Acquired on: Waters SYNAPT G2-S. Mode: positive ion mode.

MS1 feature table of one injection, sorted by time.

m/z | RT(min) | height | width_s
475.247 | 16.90 | 3.4e2 | 3
551.320 | 16.90 | 3.0e2 | 3
124.025 | 16.90 | 5.1e2 | 5
458.818 | 16.91 | 3.5e2 | 3
429.273 | 16.91 | 3.2e2 | 1
295.223 | 16.92 | 4.8e2 | 7
479.264 | 16.92 | 4.1e2 | 1
223.065 | 16.93 | 3.5e2 | 3
490.413 | 16.93 | 3.3e2 | 6
262.983 | 16.93 | 3.9e2 | 5
429.281 | 16.93 | 3.5e2 | 3
333.226 | 16.93 | 3.2e2 | 2
404.308 | 16.93 | 5.5e2 | 2
550.318 | 16.94 | 5.8e2 | 4
254.165 | 16.94 | 5.3e2 | 1
464.248 | 16.94 | 3.1e2 | 5
551.337 | 16.95 | 3.1e2 | 4
544.305 | 16.98 | 3.4e2 | 3
124.025 | 16.99 | 5.1e2 | 6
296.194 | 16.99 | 3.7e2 | 6
375.257 | 16.99 | 3.2e2 | 4
410.793 | 17.00 | 4.4e2 | 6
341.275 | 17.00 | 3.3e2 | 1
407.216 | 17.00 | 3.0e2 | 2
277.038 | 17.01 | 5.5e2 | 5
531.319 | 17.01 | 4.8e2 | 2
428.784 | 17.01 | 4.0e2 | 6
260.958 | 17.01 | 3.9e2 | 9
474.311 | 17.01 | 3.6e2 | 4
397.299 | 17.01 | 3.3e2 | 6
382.286 | 17.01 | 4.5e2 | 2
254.166 | 17.02 | 4.8e2 | 1
633.388 | 17.03 | 5.4e2 | 6
545.339 | 17.03 | 5.0e2 | 4
474.327 | 17.04 | 4.4e2 | 3
409.282 | 17.04 | 3.0e2 | 3
663.446 | 17.04 | 4.2e2 | 2
531.321 | 17.04 | 4.2e2 | 6
102.969 | 17.04 | 3.4e2 | 10
466.820 | 17.05 | 4.3e2 | 3
451.317 | 17.05 | 4.3e2 | 2
443.298 | 17.05 | 3.2e2 | 2
214.955 | 17.05 | 6.1e2 | 5
382.292 | 17.05 | 3.6e2 | 2
490.410 | 17.05 | 3.5e2 | 3
295.195 | 17.05 | 3.4e2 | 9
451.322 | 17.05 | 3.3e2 | 7
485.278 | 17.06 | 3.4e2 | 3
501.277 | 17.06 | 3.3e2 | 2
317.699 | 17.06 | 3.3e2 | 2
281.050 | 17.06 | 3.1e2 | 2
474.319 | 17.06 | 5.8e2 | 2
545.333 | 17.06 | 4.5e2 | 1
341.270 | 17.07 | 3.6e2 | 3
352.058 | 17.07 | 3.6e2 | 4
489.266 | 17.07 | 3.4e2 | 2
373.251 | 17.07 | 3.6e2 | 4
408.221 | 17.08 | 3.0e2 | 3
428.782 | 17.09 | 4.1e2 | 2
375.259 | 17.09 | 3.5e2 | 4
381.802 | 17.09 | 3.1e2 | 6
472.317 | 17.09 | 3.0e2 | 4
481.321 | 17.09 | 5.7e2 | 3
544.306 | 17.09 | 4.7e2 | 2
389.255 | 17.09 | 3.7e2 | 1
111.092 | 17.09 | 3.5e2 | 4
382.288 | 17.09 | 3.0e2 | 2
466.315 | 17.10 | 4.4e2 | 1
473.817 | 17.10 | 4.1e2 | 2
279.092 | 17.10 | 3.8e2 | 1
396.258 | 17.10 | 3.6e2 | 2
507.319 | 17.10 | 3.6e2 | 5
358.961 | 17.10 | 3.3e2 | 6
407.256 | 17.10 | 3.0e2 | 2
501.281 | 17.10 | 3.0e2 | 4
409.282 | 17.10 | 3.0e2 | 3
499.298 | 17.11 | 4.7e2 | 4
406.770 | 17.11 | 3.2e2 | 6
429.285 | 17.11 | 3.0e2 | 4
375.256 | 17.13 | 4.0e2 | 2
393.107 | 17.14 | 4.7e2 | 2
366.244 | 17.14 | 3.0e2 | 2
490.410 | 17.14 | 4.1e2 | 9
260.164 | 17.15 | 3.4e2 | 12
416.291 | 17.15 | 3.0e2 | 2
207.033 | 17.15 | 3.8e2 | 1
425.076 | 17.16 | 3.0e2 | 3
368.256 | 17.16 | 3.3e2 | 1
102.969 | 17.16 | 4.2e2 | 2
266.223 | 17.16 | 3.8e2 | 5
254.164 | 17.17 | 4.3e2 | 1
544.380 | 17.17 | 3.5e2 | 4
183.195 | 17.17 | 3.2e2 | 1
532.928 | 17.18 | 4.1e2 | 6
379.270 | 17.18 | 3.8e2 | 9
443.302 | 17.18 | 3.4e2 | 4
500.282 | 17.19 | 4.1e2 | 3
170.130 | 17.19 | 3.8e2 | 4
422.268 | 17.19 | 3.2e2 | 4
223.064 | 17.22 | 3.7e2 | 5
444.308 | 17.22 | 3.1e2 | 5
456.942 | 17.22 | 5.5e2 | 5
429.279 | 17.22 | 3.8e2 | 6
355.070 | 17.22 | 3.3e2 | 3
319.085 | 17.22 | 3.2e2 | 6
295.221 | 17.23 | 4.8e2 | 6
397.299 | 17.23 | 3.8e2 | 3
309.327 | 17.23 | 3.4e2 | 7
262.983 | 17.23 | 3.3e2 | 4
633.388 | 17.23 | 4.8e2 | 2
352.059 | 17.23 | 3.9e2 | 2
410.286 | 17.23 | 4.7e2 | 4
381.800 | 17.23 | 4.0e2 | 1
274.939 | 17.23 | 3.8e2 | 4
373.760 | 17.23 | 3.0e2 | 5
481.322 | 17.24 | 5.0e2 | 7
485.281 | 17.24 | 3.2e2 | 5
277.039 | 17.24 | 5.5e2 | 5
326.245 | 17.24 | 3.9e2 | 2
341.273 | 17.24 | 3.3e2 | 6
388.758 | 17.26 | 5.2e2 | 2
406.771 | 17.26 | 3.3e2 | 4
223.066 | 17.27 | 3.7e2 | 1
464.254 | 17.27 | 3.5e2 | 2
451.320 | 17.27 | 5.6e2 | 7
382.291 | 17.27 | 5.5e2 | 2
260.958 | 17.27 | 4.8e2 | 7
456.943 | 17.27 | 3.6e2 | 5
499.295 | 17.27 | 3.4e2 | 5
551.890 | 17.27 | 3.1e2 | 1
381.804 | 17.27 | 3.0e2 | 4
633.385 | 17.28 | 3.9e2 | 3
551.334 | 17.28 | 3.5e2 | 8
268.300 | 17.28 | 3.1e2 | 12
490.414 | 17.28 | 4.1e2 | 3
420.970 | 17.28 | 4.0e2 | 2
559.385 | 17.28 | 3.6e2 | 5
209.012 | 17.29 | 3.2e2 | 7
294.694 | 17.30 | 5.9e2 | 2
451.348 | 17.31 | 3.6e2 | 19
116.987 | 17.31 | 3.0e2 | 3
458.815 | 17.31 | 3.0e2 | 4
280.239 | 17.31 | 6.0e2 | 5
434.249 | 17.31 | 5.0e2 | 3
279.094 | 17.31 | 4.3e2 | 9
444.350 | 17.31 | 3.1e2 | 5
490.410 | 17.32 | 4.2e2 | 5
435.238 | 17.32 | 3.4e2 | 4
443.299 | 17.32 | 5.2e2 | 5
428.782 | 17.32 | 3.7e2 | 1
452.312 | 17.32 | 3.6e2 | 3
319.086 | 17.32 | 3.4e2 | 7
452.418 | 17.32 | 3.1e2 | 5
317.698 | 17.32 | 4.2e2 | 3
544.309 | 17.32 | 4.0e2 | 2
474.315 | 17.32 | 3.7e2 | 1
111.092 | 17.32 | 3.5e2 | 4
472.316 | 17.32 | 3.2e2 | 2
481.822 | 17.33 | 3.7e2 | 4
407.258 | 17.33 | 3.2e2 | 2
551.386 | 17.33 | 5.3e2 | 7
520.325 | 17.33 | 4.5e2 | 2
375.257 | 17.33 | 3.9e2 | 3
452.820 | 17.33 | 3.8e2 | 8
316.830 | 17.35 | 4.6e2 | 4
316.891 | 17.35 | 4.0e2 | 4
316.962 | 17.36 | 4.4e2 | 4
316.860 | 17.36 | 3.7e2 | 4
60.081 | 17.36 | 3.4e2 | 6
650.466 | 17.37 | 4.4e2 | 3
316.879 | 17.37 | 4.3e2 | 4
316.737 | 17.37 | 3.7e2 | 4
653.472 | 17.37 | 3.5e2 | 3
316.598 | 17.37 | 3.2e2 | 4
432.189 | 17.38 | 4.7e2 | 5
748.505 | 17.38 | 3.7e2 | 4
317.277 | 17.39 | 3.1e2 | 4
316.821 | 17.40 | 4.9e2 | 3
551.392 | 17.40 | 4.5e2 | 3
280.161 | 17.40 | 4.9e2 | 5
775.504 | 17.40 | 4.6e2 | 2
316.918 | 17.40 | 3.4e2 | 3
573.207 | 17.40 | 3.0e2 | 5
747.503 | 17.40 | 5.6e2 | 7
144.103 | 17.40 | 5.1e2 | 5
316.814 | 17.40 | 3.6e2 | 6
316.868 | 17.41 | 4.7e2 | 2
532.927 | 17.41 | 4.3e2 | 3
520.323 | 17.41 | 3.2e2 | 7
551.320 | 17.41 | 3.7e2 | 5
397.301 | 17.42 | 4.4e2 | 3
591.379 | 17.42 | 3.4e2 | 6
429.274 | 17.42 | 3.3e2 | 4
790.512 | 17.42 | 4.3e2 | 3
369.285 | 17.42 | 3.4e2 | 3
633.381 | 17.42 | 3.4e2 | 5
545.341 | 17.42 | 3.4e2 | 4
508.327 | 17.42 | 3.2e2 | 2
559.388 | 17.42 | 3.0e2 | 5
444.302 | 17.43 | 4.4e2 | 4
491.325 | 17.43 | 3.9e2 | 16
634.392 | 17.43 | 3.0e2 | 11
551.386 | 17.43 | 4.3e2 | 6
410.790 | 17.43 | 3.6e2 | 13
366.246 | 17.43 | 3.3e2 | 8
500.277 | 17.48 | 5.2e2 | 4
294.217 | 17.48 | 5.9e2 | 7
317.698 | 17.48 | 3.8e2 | 6
428.780 | 17.48 | 3.3e2 | 9
410.797 | 17.48 | 3.0e2 | 5
434.247 | 17.48 | 3.9e2 | 4
367.926 | 17.48 | 3.1e2 | 10
358.962 | 17.48 | 3.1e2 | 7
294.694 | 17.48 | 3.0e2 | 1
474.325 | 17.49 | 5.3e2 | 7
551.888 | 17.49 | 4.0e2 | 4
564.344 | 17.50 | 4.5e2 | 3
467.320 | 17.50 | 3.2e2 | 2
411.291 | 17.50 | 3.2e2 | 2
559.887 | 17.50 | 3.0e2 | 6
223.063 | 17.50 | 4.2e2 | 2
142.037 | 17.50 | 3.0e2 | 3
500.280 | 17.51 | 5.4e2 | 8
474.317 | 17.51 | 4.3e2 | 2
479.271 | 17.51 | 3.5e2 | 6
562.315 | 17.52 | 3.0e2 | 12
536.880 | 17.52 | 3.0e2 | 6
429.281 | 17.52 | 3.0e2 | 7
382.292 | 17.53 | 5.3e2 | 10
242.285 | 17.53 | 3.2e2 | 8
381.802 | 17.53 | 3.0e2 | 2
481.323 | 17.53 | 4.1e2 | 2
262.983 | 17.54 | 3.5e2 | 7
317.699 | 17.54 | 3.3e2 | 2
438.342 | 17.54 | 3.2e2 | 10
355.070 | 17.54 | 4.7e2 | 7
352.058 | 17.54 | 3.9e2 | 2
260.166 | 17.54 | 3.2e2 | 1
407.222 | 17.55 | 6.1e2 | 4
254.164 | 17.55 | 4.2e2 | 5
588.372 | 17.55 | 3.8e2 | 2
207.034 | 17.55 | 3.5e2 | 2
451.348 | 17.55 | 3.4e2 | 3
435.239 | 17.55 | 3.0e2 | 4
466.817 | 17.55 | 3.9e2 | 3
377.090 | 17.55 | 3.3e2 | 7
551.328 | 17.55 | 4.0e2 | 2
633.382 | 17.56 | 4.6e2 | 3
404.308 | 17.56 | 5.6e2 | 19
507.329 | 17.56 | 4.3e2 | 4
363.311 | 17.57 | 4.5e2 | 7
544.304 | 17.57 | 3.8e2 | 10
296.194 | 17.57 | 3.5e2 | 2
407.259 | 17.57 | 3.1e2 | 2
479.266 | 17.57 | 3.1e2 | 5
451.822 | 17.57 | 3.1e2 | 4
519.323 | 17.57 | 4.6e2 | 3
341.271 | 17.57 | 4.5e2 | 5
404.809 | 17.57 | 3.9e2 | 6
456.943 | 17.57 | 3.7e2 | 3
159.971 | 17.57 | 3.5e2 | 4
399.161 | 17.58 | 3.3e2 | 2
281.052 | 17.58 | 5.1e2 | 10
370.293 | 17.58 | 3.6e2 | 6
551.320 | 17.58 | 3.5e2 | 2
352.196 | 17.59 | 3.4e2 | 5
460.315 | 17.59 | 3.2e2 | 1
434.250 | 17.59 | 4.3e2 | 4
474.323 | 17.60 | 5.7e2 | 2
532.926 | 17.60 | 4.3e2 | 5
397.299 | 17.60 | 3.7e2 | 4
499.294 | 17.60 | 3.5e2 | 8
551.387 | 17.60 | 4.6e2 | 2
559.384 | 17.60 | 4.4e2 | 3
407.272 | 17.60 | 3.5e2 | 3
435.236 | 17.60 | 3.0e2 | 2
338.230 | 17.61 | 4.2e2 | 3
459.310 | 17.61 | 3.5e2 | 2
381.803 | 17.61 | 3.0e2 | 2
294.693 | 17.62 | 4.9e2 | 3
747.504 | 17.62 | 3.1e2 | 2
124.025 | 17.62 | 4.2e2 | 9
491.327 | 17.62 | 4.0e2 | 2
209.013 | 17.62 | 3.1e2 | 2
366.242 | 17.64 | 3.2e2 | 2
519.316 | 17.65 | 3.1e2 | 4
277.038 | 17.65 | 5.9e2 | 13
588.379 | 17.65 | 5.0e2 | 13
410.289 | 17.65 | 6.0e2 | 5
452.821 | 17.65 | 4.1e2 | 1
332.232 | 17.66 | 4.7e2 | 4
368.263 | 17.67 | 3.1e2 | 4
341.274 | 17.70 | 5.7e2 | 3
564.355 | 17.71 | 5.0e2 | 5
491.328 | 17.71 | 3.2e2 | 5
358.963 | 17.72 | 3.6e2 | 7
99.979 | 17.72 | 3.2e2 | 4
456.943 | 17.72 | 3.6e2 | 8
562.315 | 17.72 | 3.6e2 | 17
369.286 | 17.72 | 3.0e2 | 2
415.265 | 17.72 | 3.0e2 | 2
319.086 | 17.73 | 4.7e2 | 7
368.259 | 17.73 | 4.1e2 | 1
124.025 | 17.73 | 5.3e2 | 7
490.412 | 17.73 | 6.1e2 | 3
466.817 | 17.73 | 5.1e2 | 3
388.753 | 17.73 | 4.3e2 | 1
309.256 | 17.73 | 3.7e2 | 2
352.058 | 17.74 | 4.6e2 | 4
377.086 | 17.74 | 3.5e2 | 2
397.298 | 17.74 | 5.5e2 | 2
317.698 | 17.74 | 3.4e2 | 5
98.962 | 17.74 | 3.6e2 | 7
415.036 | 17.74 | 3.0e2 | 7
214.955 | 17.75 | 3.8e2 | 9
363.311 | 17.75 | 3.7e2 | 4
500.280 | 17.75 | 3.9e2 | 5
370.293 | 17.75 | 3.8e2 | 6
396.269 | 17.75 | 3.5e2 | 2
260.958 | 17.76 | 4.6e2 | 7
550.321 | 17.76 | 5.4e2 | 2
404.306 | 17.76 | 4.9e2 | 3
262.982 | 17.76 | 3.8e2 | 7
147.012 | 17.76 | 3.4e2 | 4
544.309 | 17.76 | 3.1e2 | 2
274.938 | 17.77 | 3.6e2 | 3
267.172 | 17.77 | 3.3e2 | 9
456.943 | 17.77 | 3.1e2 | 9
371.102 | 17.77 | 4.3e2 | 4
170.129 | 17.77 | 4.1e2 | 8
475.248 | 17.77 | 3.8e2 | 3
358.960 | 17.77 | 3.0e2 | 2
425.075 | 17.78 | 4.8e2 | 6
155.047 | 17.78 | 3.6e2 | 8
429.275 | 17.78 | 3.2e2 | 2
551.329 | 17.78 | 3.1e2 | 4
519.320 | 17.78 | 4.6e2 | 2
375.259 | 17.79 | 4.1e2 | 2
565.344 | 17.79 | 3.3e2 | 6
98.985 | 17.79 | 3.9e2 | 6
429.281 | 17.79 | 3.2e2 | 6
366.246 | 17.79 | 3.1e2 | 1
559.885 | 17.80 | 4.1e2 | 4
536.880 | 17.80 | 3.8e2 | 3
363.287 | 17.80 | 3.1e2 | 3
428.782 | 17.80 | 3.1e2 | 8
407.222 | 17.81 | 4.9e2 | 14
552.383 | 17.81 | 3.1e2 | 1
289.154 | 17.81 | 3.4e2 | 3
309.329 | 17.81 | 5.4e2 | 2
303.738 | 17.81 | 3.3e2 | 10
373.755 | 17.82 | 5.3e2 | 2
551.324 | 17.82 | 3.9e2 | 2
180.979 | 17.82 | 3.8e2 | 2
363.313 | 17.82 | 3.4e2 | 2
404.309 | 17.82 | 4.2e2 | 2
397.301 | 17.83 | 3.5e2 | 10
251.023 | 17.83 | 3.0e2 | 2
358.963 | 17.84 | 3.4e2 | 5
373.249 | 17.84 | 3.4e2 | 1
451.821 | 17.84 | 3.2e2 | 6
271.276 | 17.86 | 3.8e2 | 4
309.326 | 17.86 | 4.7e2 | 4
564.328 | 17.86 | 3.1e2 | 2
327.340 | 17.86 | 3.4e2 | 2
466.311 | 17.88 | 5.0e2 | 3
530.383 | 17.88 | 3.4e2 | 2
500.281 | 17.88 | 3.8e2 | 5
489.264 | 17.88 | 3.7e2 | 2
472.319 | 17.88 | 3.4e2 | 1
517.304 | 17.88 | 3.1e2 | 2
382.289 | 17.88 | 4.7e2 | 10
404.307 | 17.88 | 4.5e2 | 4
373.755 | 17.88 | 3.8e2 | 2
381.802 | 17.89 | 4.7e2 | 3
789.517 | 17.89 | 3.1e2 | 9
369.287 | 17.89 | 3.0e2 | 9
545.350 | 17.89 | 4.6e2 | 1
309.324 | 17.89 | 4.6e2 | 2
633.392 | 17.89 | 4.1e2 | 1
404.809 | 17.89 | 3.8e2 | 2
394.105 | 17.90 | 3.9e2 | 12
474.317 | 17.90 | 5.5e2 | 1
503.324 | 17.90 | 3.8e2 | 1
254.164 | 17.90 | 3.0e2 | 8
283.264 | 17.90 | 3.0e2 | 8
474.332 | 17.91 | 3.0e2 | 3
479.263 | 17.91 | 3.8e2 | 5
363.286 | 17.94 | 3.6e2 | 4
368.259 | 17.94 | 3.4e2 | 5
451.326 | 17.94 | 5.4e2 | 4
327.336 | 17.94 | 4.2e2 | 3
551.333 | 17.94 | 3.5e2 | 3
260.957 | 17.94 | 3.3e2 | 6
472.285 | 17.94 | 3.2e2 | 3
466.819 | 17.95 | 4.8e2 | 4
404.304 | 17.95 | 4.2e2 | 3
347.274 | 17.95 | 3.6e2 | 3
170.129 | 17.95 | 3.2e2 | 3
663.448 | 17.95 | 3.1e2 | 4
